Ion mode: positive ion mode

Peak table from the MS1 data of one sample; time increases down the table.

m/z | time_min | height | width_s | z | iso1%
459.338 | 12.12 | 3.6e1 | 8 | - | -
111.524 | 12.12 | 2.8e1 | 5 | - | -
201.003 | 12.12 | 1.8e1 | 6 | - | -
102.091 | 12.12 | 1.4e1 | 6 | - | -
393.333 | 12.13 | 3.0e1 | 4 | - | -
155.007 | 12.13 | 1.9e1 | 2 | - | -
278.192 | 12.13 | 9.8e0 | 7 | - | -
143.963 | 12.13 | 3.4e1 | 5 | - | -
140.998 | 12.13 | 2.6e1 | 5 | - | -
397.340 | 12.13 | 2.2e1 | 7 | - | -
145.958 | 12.13 | 2.0e1 | 4 | - | -
305.270 | 12.13 | 1.9e1 | 3 | - | -
113.019 | 12.14 | 1.9e1 | 12 | - | -
184.993 | 12.15 | 4.3e1 | 6 | - | -
489.348 | 12.15 | 3.7e1 | 3 | - | -
349.299 | 12.16 | 4.3e1 | 8 | - | -
402.297 | 12.16 | 3.4e1 | 4 | - | -
154.972 | 12.16 | 2.3e1 | 4 | - | -
305.277 | 12.16 | 2.0e1 | 3 | - | -
117.968 | 12.16 | 1.3e1 | 4 | - | -
415.312 | 12.17 | 5.4e1 | 9 | - | -
141.002 | 12.17 | 2.7e1 | 8 | - | -
327.255 | 12.17 | 2.4e1 | 4 | - | -
101.509 | 12.17 | 1.1e1 | 7 | - | -
358.269 | 12.18 | 2.6e1 | 5 | - | -
182.973 | 12.19 | 6.2e1 | 4 | - | -
454.383 | 12.19 | 5.0e1 | 4 | - | -
336.300 | 12.19 | 4.9e1 | 3 | - | -
130.973 | 12.19 | 1.6e1 | 4 | - | -
352.314 | 12.19 | 2.1e1 | 6 | - | -
128.953 | 12.19 | 1.8e1 | 6 | - | -
158.965 | 12.20 | 3.2e1 | 5 | - | -
115.969 | 12.21 | 3.0e1 | 29 | - | -
102.093 | 12.21 | 1.6e1 | 8 | - | -
532.388 | 12.21 | 1.5e1 | 8 | - | -
371.288 | 12.22 | 4.7e1 | 10 | - | -
579.298 | 12.22 | 3.7e1 | 15 | - | -
183.961 | 12.22 | 1.5e1 | 4 | - | -
101.075 | 12.22 | 1.2e1 | 7 | - | -
149.964 | 12.24 | 1.1e1 | 3 | - | -
393.332 | 12.24 | 2.1e1 | 7 | - | -
137.972 | 12.24 | 1.7e1 | 5 | - | -
416.303 | 12.24 | 1.4e1 | 7 | - | -
524.369 | 12.24 | 1.2e1 | 4 | - | -
480.322 | 12.25 | 1.2e1 | 4 | - | -
169.974 | 12.26 | 1.0e1 | 9 | - | -
459.339 | 12.27 | 2.8e1 | 5 | - | -
223.991 | 12.27 | 2.5e1 | 6 | - | -
115.971 | 12.28 | 2.7e1 | 8 | - | -
241.892 | 12.28 | 2.3e1 | 6 | - | -
327.267 | 12.28 | 2.1e1 | 5 | - | -
196.000 | 12.28 | 1.1e1 | 6 | - | -
156.995 | 12.28 | 1.1e1 | 6 | - | -
143.963 | 12.29 | 4.0e1 | 17 | - | -
380.340 | 12.29 | 2.2e1 | 4 | - | -
125.975 | 12.29 | 1.5e1 | 5 | - | -
488.363 | 12.30 | 1.6e1 | 5 | - | -
130.972 | 12.30 | 1.1e1 | 6 | - | -
140.999 | 12.31 | 3.2e1 | 13 | - | -
512.421 | 12.34 | 1.0e1 | 4 | - | -
139.994 | 12.35 | 6.5e1 | 11 | - | -
182.979 | 12.35 | 5.2e1 | 5 | - | -
178.999 | 12.36 | 1.1e1 | 8 | - | -
126.974 | 12.36 | 1.0e1 | 4 | - | -
112.519 | 12.37 | 2.8e1 | 17 | - | -
480.312 | 12.38 | 4.2e1 | 7 | - | -
165.995 | 12.39 | 2.2e1 | 7 | - | -
128.953 | 12.39 | 1.6e1 | 13 | - | -
556.454 | 12.40 | 2.9e1 | 3 | - | -
108.964 | 12.40 | 1.0e1 | 4 | - | -
184.991 | 12.41 | 4.9e1 | 4 | - | -
125.969 | 12.41 | 1.3e1 | 9 | - | -
113.971 | 12.45 | 4.1e1 | 5 | - | -
158.968 | 12.45 | 2.9e1 | 20 | - | -
313.904 | 12.46 | 1.2e1 | 6 | - | -
142.991 | 12.46 | 1.9e1 | 7 | - | -
182.974 | 12.47 | 6.0e1 | 13 | - | -
139.991 | 12.48 | 5.9e1 | 6 | - | -
140.958 | 12.48 | 2.3e1 | 7 | - | -
145.958 | 12.48 | 2.0e1 | 8 | - | -
102.092 | 12.48 | 1.3e1 | 7 | - | -
335.268 | 12.49 | 1.6e1 | 6 | - | -
154.973 | 12.50 | 2.2e1 | 3 | - | -
111.523 | 12.51 | 4.2e1 | 23 | - | -
513.436 | 12.51 | 1.5e1 | 4 | - | -
561.389 | 12.51 | 1.5e1 | 5 | - | -
284.918 | 12.51 | 1.1e1 | 8 | - | -
301.148 | 12.52 | 1.5e1 | 4 | - | -
139.994 | 12.52 | 5.5e1 | 2 | - | -
600.463 | 12.52 | 1.9e1 | 5 | - | -
480.313 | 12.53 | 3.2e1 | 7 | - | -
143.966 | 12.55 | 5.0e1 | 16 | - | -
468.400 | 12.55 | 4.2e1 | 5 | - | -
141.001 | 12.55 | 3.4e1 | 7 | - | -
115.970 | 12.55 | 2.7e1 | 12 | - | -
223.997 | 12.56 | 3.3e1 | 23 | - | -
165.990 | 12.56 | 2.8e1 | 4 | - | -
196.000 | 12.57 | 1.3e1 | 3 | - | -
473.353 | 12.57 | 5.0e1 | 7 | - | -
512.429 | 12.58 | 5.2e1 | 3 | - | -
182.977 | 12.59 | 6.1e1 | 10 | - | -
145.960 | 12.59 | 1.6e1 | 4 | - | -
153.958 | 12.60 | 1.6e1 | 4 | - | -
128.961 | 12.60 | 1.5e1 | 3 | - | -
468.391 | 12.61 | 3.8e1 | 3 | - | -
313.917 | 12.61 | 1.5e1 | 5 | - | -
600.481 | 12.61 | 1.4e1 | 4 | - | -
142.998 | 12.62 | 2.1e1 | 5 | - | -
178.996 | 12.63 | 1.3e1 | 8 | - | -
512.420 | 12.63 | 5.5e1 | 6 | - | -
137.970 | 12.63 | 1.5e1 | 3 | - | -
451.376 | 12.64 | 2.7e1 | 3 | - | -
128.956 | 12.64 | 2.1e1 | 6 | - | -
513.413 | 12.64 | 1.7e1 | 4 | - | -
112.966 | 12.64 | 1.1e1 | 4 | - | -
113.970 | 12.65 | 3.8e1 | 4 | - | -
531.265 | 12.65 | 1.0e1 | 7 | - | -
523.354 | 12.66 | 6.4e1 | 4 | - | -
407.341 | 12.66 | 2.8e1 | 4 | - | -
117.964 | 12.66 | 1.1e1 | 11 | - | -
473.344 | 12.67 | 6.6e1 | 6 | - | -
115.967 | 12.67 | 2.9e1 | 7 | - | -
101.507 | 12.67 | 1.1e1 | 6 | - | -
124.963 | 12.67 | 1.1e1 | 6 | - | -
149.027 | 12.68 | 2.7e1 | 7 | - | -
141.002 | 12.68 | 2.6e1 | 6 | - | -
565.198 | 12.68 | 1.2e1 | 5 | - | -
112.972 | 12.68 | 1.2e1 | 3 | - | -
185.996 | 12.68 | 1.1e1 | 5 | - | -
496.415 | 12.68 | 1.1e1 | 7 | - | -
473.351 | 12.69 | 5.2e1 | 6 | - | -
156.995 | 12.69 | 1.3e1 | 3 | - | -
338.292 | 12.70 | 3.0e1 | 4 | - | -
473.165 | 12.71 | 1.0e1 | 4 | - | -
468.399 | 12.72 | 5.3e1 | 11 | 1 | 37
407.348 | 12.73 | 3.6e1 | 2 | - | -
510.288 | 12.74 | 1.4e1 | 3 | - | -
556.437 | 12.74 | 1.8e1 | 5 | - | -
125.972 | 12.74 | 1.5e1 | 4 | - | -
137.970 | 12.75 | 1.9e1 | 4 | - | -
124.969 | 12.75 | 1.1e1 | 5 | - | -
101.514 | 12.75 | 1.1e1 | 6 | - | -
184.987 | 12.76 | 5.6e1 | 7 | - | -
112.521 | 12.76 | 2.5e1 | 22 | - | -
140.960 | 12.76 | 2.5e1 | 7 | - | -
158.966 | 12.76 | 2.3e1 | 11 | - | -
125.967 | 12.76 | 1.4e1 | 11 | - | -
223.997 | 12.77 | 3.8e1 | 6 | - | -
491.281 | 12.77 | 2.8e1 | 16 | - | -
102.095 | 12.77 | 1.2e1 | 9 | - | -
364.320 | 12.77 | 1.1e1 | 4 | - | -
142.995 | 12.79 | 1.7e1 | 4 | - | -
156.986 | 12.79 | 1.3e1 | 5 | - | -
429.329 | 12.80 | 6.4e1 | 9 | - | -
338.288 | 12.80 | 3.2e1 | 5 | - | -
438.384 | 12.80 | 1.9e1 | 4 | - | -
425.367 | 12.80 | 1.1e1 | 2 | - | -
424.372 | 12.81 | 3.0e1 | 17 | - | -
451.375 | 12.82 | 2.1e1 | 4 | - | -
149.028 | 12.82 | 1.0e1 | 5 | - | -
186.982 | 12.83 | 3.1e1 | 7 | - | -
482.406 | 12.83 | 1.6e1 | 4 | - | -
512.422 | 12.84 | 2.6e1 | 6 | - | -
165.989 | 12.84 | 2.5e1 | 3 | - | -
363.315 | 12.85 | 3.8e1 | 4 | - | -
143.965 | 12.85 | 4.4e1 | 23 | - | -
394.364 | 12.85 | 2.3e1 | 11 | - | -
145.961 | 12.86 | 2.2e1 | 11 | - | -
115.966 | 12.87 | 2.4e1 | 12 | - | -
182.970 | 12.89 | 5.0e1 | 6 | - | -
245.885 | 12.89 | 1.1e1 | 3 | - | -
408.376 | 12.90 | 2.1e1 | 4 | - | -
137.966 | 12.90 | 1.8e1 | 3 | - | -
385.302 | 12.90 | 4.6e1 | 16 | - | -
101.509 | 12.90 | 1.0e1 | 12 | - | -
509.290 | 12.91 | 4.4e1 | 5 | - | -
140.999 | 12.91 | 3.7e1 | 11 | - | -
128.964 | 12.91 | 1.1e1 | 4 | - | -
658.511 | 12.91 | 1.0e1 | 5 | - | -
140.997 | 12.93 | 4.0e1 | 10 | - | -
430.334 | 12.93 | 2.1e1 | 3 | - | -
468.390 | 12.93 | 1.9e1 | 5 | - | -
313.908 | 12.93 | 1.5e1 | 8 | - | -
556.443 | 12.93 | 1.1e1 | 6 | - | -
182.973 | 12.94 | 6.4e1 | 5 | - | -
565.215 | 12.94 | 1.4e1 | 4 | - | -
243.894 | 12.95 | 2.6e1 | 9 | - | -
155.970 | 12.95 | 9.7e0 | 5 | - | -
678.489 | 12.96 | 1.6e1 | 4 | - | -
156.993 | 12.96 | 1.5e1 | 6 | - | -
101.072 | 12.96 | 1.5e1 | 7 | - | -
144.989 | 12.97 | 1.4e1 | 4 | - | -
145.956 | 12.97 | 1.3e1 | 3 | - | -
113.968 | 12.98 | 3.3e1 | 6 | - | -
146.990 | 12.98 | 1.0e1 | 7 | - | -
100.016 | 12.99 | 2.1e1 | 4 | - | -
138.978 | 12.99 | 1.2e1 | 4 | - | -
186.989 | 13.00 | 3.0e1 | 4 | - | -
158.965 | 13.00 | 2.5e1 | 12 | - | -
111.984 | 13.00 | 1.4e1 | 6 | - | -
350.334 | 13.01 | 1.2e1 | 6 | - | -
111.523 | 13.02 | 5.0e1 | 32 | - | -
510.369 | 13.02 | 1.2e1 | 5 | - | -
201.007 | 13.02 | 1.0e1 | 4 | - | -
634.466 | 13.04 | 1.5e1 | 4 | - | -
182.976 | 13.05 | 6.0e1 | 4 | - | -
341.279 | 13.07 | 1.6e1 | 5 | - | -
319.289 | 13.07 | 1.4e1 | 4 | - | -
165.991 | 13.07 | 3.1e1 | 10 | - | -
614.480 | 13.07 | 1.4e1 | 6 | - | -
223.995 | 13.08 | 3.4e1 | 11 | - | -
145.961 | 13.08 | 1.6e1 | 3 | - | -
313.907 | 13.08 | 1.4e1 | 9 | - | -
115.969 | 13.09 | 2.5e1 | 6 | - | -
112.519 | 13.10 | 2.9e1 | 33 | - | -
140.956 | 13.10 | 2.3e1 | 4 | - | -
182.972 | 13.11 | 6.4e1 | 7 | - | -
243.893 | 13.11 | 2.5e1 | 4 | - | -
417.249 | 13.11 | 1.6e1 | 3 | - | -
101.075 | 13.11 | 1.5e1 | 8 | - | -
575.424 | 13.11 | 1.1e1 | 5 | - | -
570.458 | 13.12 | 2.3e1 | 5 | - | -
165.989 | 13.12 | 2.3e1 | 3 | - | -
546.415 | 13.12 | 1.7e1 | 4 | - | -
154.970 | 13.14 | 2.7e1 | 8 | - | -
243.889 | 13.14 | 1.6e1 | 5 | - | -
491.276 | 13.15 | 2.9e1 | 3 | - | -
130.970 | 13.16 | 1.0e1 | 7 | - | -
141.959 | 13.18 | 5.8e1 | 5 | - | -
241.889 | 13.18 | 2.9e1 | 10 | - | -
100.013 | 13.18 | 1.8e1 | 4 | - | -
223.992 | 13.19 | 3.5e1 | 7 | - | -
112.523 | 13.19 | 3.0e1 | 6 | - | -
590.420 | 13.19 | 1.3e1 | 7 | - | -
138.976 | 13.20 | 1.9e1 | 4 | - | -
417.256 | 13.20 | 1.9e1 | 4 | - | -
101.512 | 13.20 | 1.4e1 | 11 | - | -
506.262 | 13.20 | 1.2e1 | 2 | - | -
509.293 | 13.22 | 2.7e1 | 11 | - | -
353.267 | 13.22 | 1.4e1 | 7 | - | -
144.986 | 13.22 | 1.3e1 | 7 | - | -
183.967 | 13.22 | 1.0e1 | 4 | - | -
270.101 | 13.23 | 3.5e1 | 8 | - | -
156.995 | 13.23 | 1.7e1 | 5 | - | -
143.967 | 13.23 | 5.4e1 | 5 | - | -
553.418 | 13.23 | 1.0e1 | 3 | - | -
101.011 | 13.24 | 1.1e1 | 8 | - | -
483.277 | 13.25 | 5.4e1 | 19 | 1 | 26
141.963 | 13.26 | 6.5e1 | 10 | - | -
491.286 | 13.26 | 2.9e1 | 6 | - | -
154.974 | 13.26 | 2.9e1 | 2 | - | -
313.275 | 13.28 | 1.9e1 | 5 | - | -
304.976 | 13.28 | 1.8e1 | 5 | - | -
472.361 | 13.29 | 1.0e1 | 5 | - | -
182.974 | 13.30 | 6.5e1 | 4 | - | -
537.194 | 13.30 | 3.2e1 | 10 | - | -
541.194 | 13.30 | 3.0e1 | 12 | - | -
540.197 | 13.30 | 2.1e1 | 9 | - | -
300.983 | 13.30 | 2.0e1 | 9 | - | -
142.989 | 13.31 | 1.9e1 | 5 | - | -
163.990 | 13.31 | 1.0e1 | 4 | - | -
290.611 | 13.32 | 2.6e1 | 6 | - | -
145.965 | 13.32 | 2.6e1 | 3 | - | -
965.542 | 13.32 | 2.1e1 | 6 | - | -
435.257 | 13.32 | 1.1e1 | 4 | - | -
149.993 | 13.32 | 1.0e1 | 5 | - | -
126.978 | 13.32 | 9.8e0 | 3 | - | -
570.467 | 13.33 | 1.4e1 | 6 | - | -
128.958 | 13.34 | 1.0e1 | 4 | - | -
337.281 | 13.34 | 6.4e1 | 9 | - | -
539.198 | 13.34 | 6.2e1 | 19 | - | -
182.968 | 13.34 | 6.2e1 | 10 | - | -
113.969 | 13.34 | 3.7e1 | 38 | - | -
487.361 | 13.35 | 3.2e1 | 10 | - | -
505.254 | 13.36 | 3.8e1 | 5 | - | -
241.891 | 13.36 | 2.8e1 | 11 | - | -
141.001 | 13.37 | 3.3e1 | 14 | - | -
115.969 | 13.38 | 3.2e1 | 33 | - | -
117.961 | 13.38 | 1.1e1 | 5 | - | -
491.283 | 13.39 | 3.1e1 | 6 | - | -
466.273 | 13.39 | 2.8e1 | 6 | - | -
473.279 | 13.39 | 2.2e1 | 4 | - | -
144.986 | 13.39 | 1.3e1 | 5 | - | -
101.507 | 13.39 | 1.0e1 | 5 | - | -
143.965 | 13.40 | 5.2e1 | 6 | - | -
158.966 | 13.40 | 1.6e1 | 4 | - | -
101.509 | 13.40 | 1.0e1 | 7 | - | -
448.268 | 13.41 | 2.5e1 | 8 | - | -
137.967 | 13.41 | 1.6e1 | 8 | - | -
114.017 | 13.41 | 9.7e0 | 3 | - | -
291.612 | 13.42 | 1.5e1 | 6 | - | -
125.966 | 13.42 | 1.1e1 | 6 | - | -
128.954 | 13.42 | 1.0e1 | 3 | - | -
186.987 | 13.43 | 3.6e1 | 4 | - | -
165.993 | 13.43 | 3.3e1 | 4 | - | -
223.991 | 13.44 | 3.7e1 | 8 | - | -
526.444 | 13.44 | 2.5e1 | 5 | - | -
965.565 | 13.44 | 1.7e1 | 4 | - | -
143.963 | 13.45 | 4.1e1 | 3 | - | -
178.999 | 13.45 | 1.1e1 | 4 | - | -
101.012 | 13.45 | 1.1e1 | 4 | - | -
145.959 | 13.45 | 3.2e1 | 5 | - | -
100.015 | 13.45 | 2.3e1 | 6 | - | -
184.992 | 13.47 | 6.3e1 | 3 | - | -
125.974 | 13.47 | 1.8e1 | 7 | - | -
482.415 | 13.48 | 1.7e1 | 6 | - | -
137.972 | 13.48 | 1.4e1 | 4 | - | -
313.271 | 13.48 | 1.2e1 | 5 | - | -
505.259 | 13.49 | 3.7e1 | 7 | - | -
270.105 | 13.49 | 3.3e1 | 6 | 2 | 30
578.191 | 13.49 | 3.2e1 | 11 | - | -
965.532 | 13.49 | 1.0e1 | 8 | - | -
443.331 | 13.50 | 3.5e1 | 5 | - | -
466.283 | 13.50 | 2.4e1 | 4 | - | -
541.190 | 13.50 | 2.2e1 | 8 | - | -
304.983 | 13.50 | 1.6e1 | 6 | - | -
302.989 | 13.50 | 2.9e1 | 6 | - | -
290.619 | 13.50 | 2.8e1 | 8 | - | -
182.970 | 13.51 | 6.3e1 | 12 | - | -
101.074 | 13.51 | 1.6e1 | 5 | - | -
473.276 | 13.52 | 2.0e1 | 7 | - | -
100.015 | 13.53 | 1.9e1 | 5 | - | -
417.248 | 13.53 | 1.5e1 | 5 | - | -
483.273 | 13.54 | 4.4e1 | 4 | - | -
112.521 | 13.54 | 3.1e1 | 19 | - | -
290.614 | 13.54 | 2.7e1 | 6 | - | -
195.997 | 13.54 | 1.7e1 | 9 | - | -
284.914 | 13.54 | 1.5e1 | 9 | - | -
291.612 | 13.54 | 1.4e1 | 4 | - | -
443.341 | 13.55 | 2.7e1 | 3 | - | -
399.321 | 13.55 | 1.4e1 | 5 | - | -
483.279 | 13.56 | 4.1e1 | 6 | - | -
271.100 | 13.56 | 1.6e1 | 6 | - | -
128.956 | 13.56 | 1.4e1 | 2 | - | -
338.283 | 13.56 | 1.1e1 | 5 | - | -
113.019 | 13.56 | 3.7e1 | 51 | - | -
114.017 | 13.56 | 1.3e1 | 7 | - | -
506.260 | 13.56 | 1.1e1 | 6 | - | -
155.969 | 13.56 | 1.0e1 | 5 | - | -
491.283 | 13.57 | 2.3e1 | 3 | - | -
101.078 | 13.57 | 1.9e1 | 4 | - | -
538.190 | 13.57 | 1.2e1 | 8 | - | -
312.266 | 13.59 | 5.2e1 | 6 | - | -
337.287 | 13.59 | 4.0e1 | 3 | - | -
578.198 | 13.59 | 2.5e1 | 9 | - | -
144.991 | 13.60 | 1.7e1 | 9 | - | -
108.025 | 13.60 | 1.1e1 | 4 | - | -
142.994 | 13.61 | 2.1e1 | 5 | - | -
243.894 | 13.61 | 3.4e1 | 7 | - | -
196.002 | 13.61 | 1.0e1 | 4 | - | -
154.970 | 13.62 | 3.1e1 | 5 | - | -
256.922 | 13.63 | 1.2e1 | 4 | - | -
245.886 | 13.63 | 1.2e1 | 5 | - | -
145.962 | 13.65 | 2.3e1 | 18 | - | -
163.992 | 13.65 | 1.0e1 | 5 | - | -
399.316 | 13.66 | 1.2e1 | 7 | - | -
223.997 | 13.67 | 4.5e1 | 16 | - | -
141.992 | 13.67 | 3.8e1 | 10 | - | -
243.889 | 13.67 | 3.5e1 | 8 | - | -
108.963 | 13.67 | 1.0e1 | 7 | - | -
607.254 | 13.68 | 2.1e1 | 4 | - | -
286.910 | 13.68 | 1.3e1 | 4 | - | -
112.521 | 13.69 | 3.5e1 | 12 | - | -
483.274 | 13.69 | 1.9e1 | 4 | - | -
141.965 | 13.71 | 5.7e1 | 6 | - | -
101.072 | 13.72 | 1.9e1 | 3 | - | -
417.254 | 13.72 | 1.3e1 | 3 | - | -
313.910 | 13.72 | 1.5e1 | 8 | - | -
284.915 | 13.73 | 1.7e1 | 2 | - | -
113.967 | 13.74 | 3.4e1 | 6 | - | -
100.014 | 13.76 | 2.3e1 | 41 | - | -
284.910 | 13.76 | 1.6e1 | 7 | - | -
125.971 | 13.76 | 1.4e1 | 7 | - | -
140.956 | 13.76 | 1.1e1 | 3 | - | -
524.372 | 13.77 | 4.3e1 | 8 | - | -
256.923 | 13.78 | 1.8e1 | 5 | - | -
496.447 | 13.78 | 1.4e1 | 7 | - | -
746.562 | 13.78 | 1.3e1 | 5 | - | -
607.263 | 13.78 | 1.2e1 | 5 | - | -
196.003 | 13.80 | 1.3e1 | 4 | - | -
363.322 | 13.81 | 1.3e1 | 4 | - | -
140.997 | 13.82 | 4.5e1 | 21 | - | -
429.321 | 13.82 | 2.1e1 | 7 | - | -
158.965 | 13.82 | 1.1e1 | 4 | - | -
154.977 | 13.83 | 2.9e1 | 5 | - | -
137.970 | 13.83 | 1.7e1 | 6 | - | -
385.291 | 13.83 | 1.4e1 | 5 | - | -
178.998 | 13.83 | 1.2e1 | 5 | - | -
291.901 | 13.83 | 1.2e1 | 4 | - | -
452.412 | 13.84 | 1.4e1 | 4 | - | -
142.991 | 13.85 | 2.0e1 | 9 | - | -
108.966 | 13.85 | 1.0e1 | 4 | - | -
241.890 | 13.87 | 3.7e1 | 6 | - | -
141.003 | 13.89 | 4.0e1 | 6 | - | -
114.016 | 13.89 | 1.1e1 | 6 | - | -
102.132 | 13.89 | 1.0e1 | 5 | - | -
186.982 | 13.89 | 4.0e1 | 3 | - | -
154.970 | 13.89 | 2.5e1 | 5 | - | -
284.915 | 13.89 | 2.2e1 | 11 | - | -
394.348 | 13.90 | 1.1e1 | 5 | - | -
